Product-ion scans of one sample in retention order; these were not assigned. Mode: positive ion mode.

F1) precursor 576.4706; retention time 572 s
83.0400 46
99.0764 49
113.1345 39
147.1438 90
177.1205 51
243.1252 42
247.1775 42
253.1398 60
283.0901 45
334.2353 60
339.1780 54
531.8582 54
573.3729 45
574.3597 100

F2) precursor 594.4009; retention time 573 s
117.0868 17
227.1997 16
255.2291 13
310.3014 16
313.2687 12
338.2819 11
356.2105 13
371.2209 14
456.3029 12
591.4984 15
591.9427 20
592.4193 23
592.5209 89
594.4034 100

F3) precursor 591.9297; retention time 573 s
89.0573 38
126.0103 30
146.1072 32
195.0446 27
198.9785 28
227.1998 58
262.2515 45
283.2582 100
309.3333 31
310.3072 97
588.5537 48
589.3721 47
589.3943 58
589.5568 32

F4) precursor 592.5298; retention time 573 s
309.3345 7
310.3088 6
311.3065 7
312.2997 8
313.2799 6
334.2391 14
352.2443 6
395.3257 7
469.4004 6
589.3743 11
590.3553 6
590.4278 11
590.5121 34
592.5311 100

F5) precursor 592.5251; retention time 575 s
123.1155 11
149.1186 6
177.0857 5
283.2695 5
310.3074 8
311.2984 7
334.2145 5
470.2810 5
555.4398 5
589.3571 14
589.4198 5
590.3812 8
590.5098 17
592.5312 100

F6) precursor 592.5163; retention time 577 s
123.1145 20
177.1083 28
281.2125 20
310.3019 26
334.2518 25
336.2382 25
427.3030 25
555.4321 21
577.5075 31
589.3618 63
589.4349 26
589.5677 43
590.4744 40
590.5106 100

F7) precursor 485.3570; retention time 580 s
87.0417 9
119.0033 6
127.1452 6
175.1130 7
183.2066 7
226.1779 9
257.2651 11
311.1682 12
313.2074 12
315.2809 10
411.3195 7
439.2626 12
483.2520 11
485.3591 100

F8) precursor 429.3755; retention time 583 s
83.0866 10
149.0983 13
165.0910 52
189.0959 9
191.1055 12
205.1188 22
206.1306 9
215.1416 14
219.1335 10
233.1485 9
234.1570 9
271.2021 9
427.3014 62
429.3808 100

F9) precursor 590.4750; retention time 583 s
95.0857 8
113.1304 6
217.0962 7
227.1983 11
255.2364 7
273.1192 6
313.2050 8
348.2495 8
548.9802 8
587.4098 7
587.5565 19
588.4041 13
588.5476 8
590.4822 100

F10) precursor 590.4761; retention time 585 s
155.1062 6
227.1963 11
257.0958 6
525.5209 8
559.1745 6
563.5828 8
587.3889 7
587.4631 6
587.5460 35
588.3853 6
588.4310 8
588.5602 20
588.8793 11
590.4789 100

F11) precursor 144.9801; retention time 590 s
98.0688 5
121.9645 100
123.9635 5
131.9591 24
144.9809 48

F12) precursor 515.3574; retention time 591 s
81.0622 9
190.1031 8
215.1777 7
256.2586 7
283.2552 7
289.1454 6
473.4687 7
478.3847 7
505.9465 5
512.5032 6
513.3522 5
513.3828 6
513.5013 7
515.3555 100

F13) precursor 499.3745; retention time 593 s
87.0438 26
133.0211 24
134.0270 5
193.1990 11
195.1059 6
203.1236 8
377.2255 7
411.3105 8
453.3102 5
475.3868 7
496.3817 6
496.4370 5
497.2190 6
499.3754 100

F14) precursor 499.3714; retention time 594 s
87.0411 11
133.0224 55
134.0233 11
199.1352 6
203.1224 8
204.1355 6
264.2670 7
283.1828 6
359.0680 18
411.3178 11
457.3409 15
496.5658 7
497.3250 7
499.3714 100

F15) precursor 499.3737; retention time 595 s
87.0423 17
90.0370 6
133.0220 33
186.1581 5
203.1212 9
261.2496 7
267.1743 4
341.1012 4
399.2455 5
411.3078 6
457.3488 13
467.3542 4
497.2368 4
499.3697 100

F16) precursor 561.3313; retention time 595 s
87.0441 16
133.0239 13
165.0879 7
199.0978 7
309.3176 8
310.3024 12
482.1906 7
500.3793 18
547.4103 7
559.1069 8
559.3328 18
559.3742 100
559.4363 16
559.5199 19

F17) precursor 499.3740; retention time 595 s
87.0427 12
133.0214 39
134.0292 6
203.1247 8
280.1862 6
412.3104 6
417.3368 5
457.3436 11
494.8602 5
496.3090 8
496.8312 9
496.8677 6
497.2355 8
499.3712 100

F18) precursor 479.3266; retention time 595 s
98.9835 54
123.1164 8
124.9328 15
210.1407 6
225.1488 8
284.2948 6
291.1882 9
311.1364 7
311.3192 10
440.8549 8
476.4417 7
477.2894 10
477.3504 7
479.3240 100

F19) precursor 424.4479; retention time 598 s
87.0411 4
109.0966 5
133.0855 7
177.1105 3
182.1895 4
195.1234 4
201.1987 5
205.1041 2
223.1194 3
354.3868 2
378.7795 2
379.3068 3
424.4509 100

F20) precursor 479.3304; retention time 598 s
77.0393 44
80.9315 43
98.9821 100
124.0879 41
124.9349 44
267.1718 80
282.2701 43
283.1725 34
285.1258 51
311.1301 31
412.1990 43
476.4484 37
477.2340 41
477.4986 57

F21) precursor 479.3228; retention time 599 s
98.9839 15
140.0672 4
208.1346 6
227.2000 5
242.2812 5
284.2951 5
311.1410 3
396.9908 6
431.3597 6
476.4303 5
477.2113 4
477.2925 4
477.4270 9
479.3229 100

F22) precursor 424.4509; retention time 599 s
83.0701 100
97.0997 56
133.0821 49
151.0957 85
190.9738 83
195.1300 46
286.0659 68
309.1736 95
349.2591 59
377.2263 44
379.2834 59
380.1971 51
385.3401 54
422.3478 80

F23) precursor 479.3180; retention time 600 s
82.9431 19
98.9841 100
133.0840 18
155.1384 24
211.1372 30
243.2253 25
283.1818 21
311.1353 19
311.2172 24
311.2940 20
354.2728 18
435.3606 33
476.4342 71
477.3991 18

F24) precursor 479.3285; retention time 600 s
98.9823 10
106.9676 4
111.1161 5
157.1167 3
163.1079 3
216.0981 3
235.1512 4
311.1205 8
313.2956 4
414.9725 4
463.8020 5
476.4158 5
476.4342 6
479.3246 100

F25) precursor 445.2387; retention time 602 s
80.9495 5
82.9442 7
96.9201 5
249.1746 5
259.1108 5
280.9959 3
296.1940 5
328.1721 4
341.1912 11
359.0282 4
404.9758 9
443.3002 21
443.3460 7
445.2400 100

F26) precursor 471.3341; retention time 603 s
132.9882 5
133.0872 7
138.8992 7
139.0791 9
171.1386 8
221.1211 6
263.9792 8
296.8611 8
431.4127 6
468.3398 9
469.2959 9
469.3612 8
471.3298 100

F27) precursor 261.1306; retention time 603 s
138.0970 9
163.0919 6
219.1304 5
230.0897 10
241.8892 5
261.1297 100

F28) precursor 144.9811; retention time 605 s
121.9653 100
131.9602 44
144.9792 33

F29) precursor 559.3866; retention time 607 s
124.0901 11
157.0997 13
203.1305 15
223.8814 11
319.2101 13
403.3640 12
415.2354 13
478.9991 11
515.3247 23
556.3702 37
556.5309 16
557.1028 13
557.3604 14
559.3824 100

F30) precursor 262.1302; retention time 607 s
138.2117 25
153.2768 17
262.1299 100

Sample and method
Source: Homo sapiens
Mass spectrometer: maXis
Study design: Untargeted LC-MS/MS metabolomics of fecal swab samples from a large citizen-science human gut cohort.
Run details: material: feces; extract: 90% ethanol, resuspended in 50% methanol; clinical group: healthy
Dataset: AmericanGut3K dataset
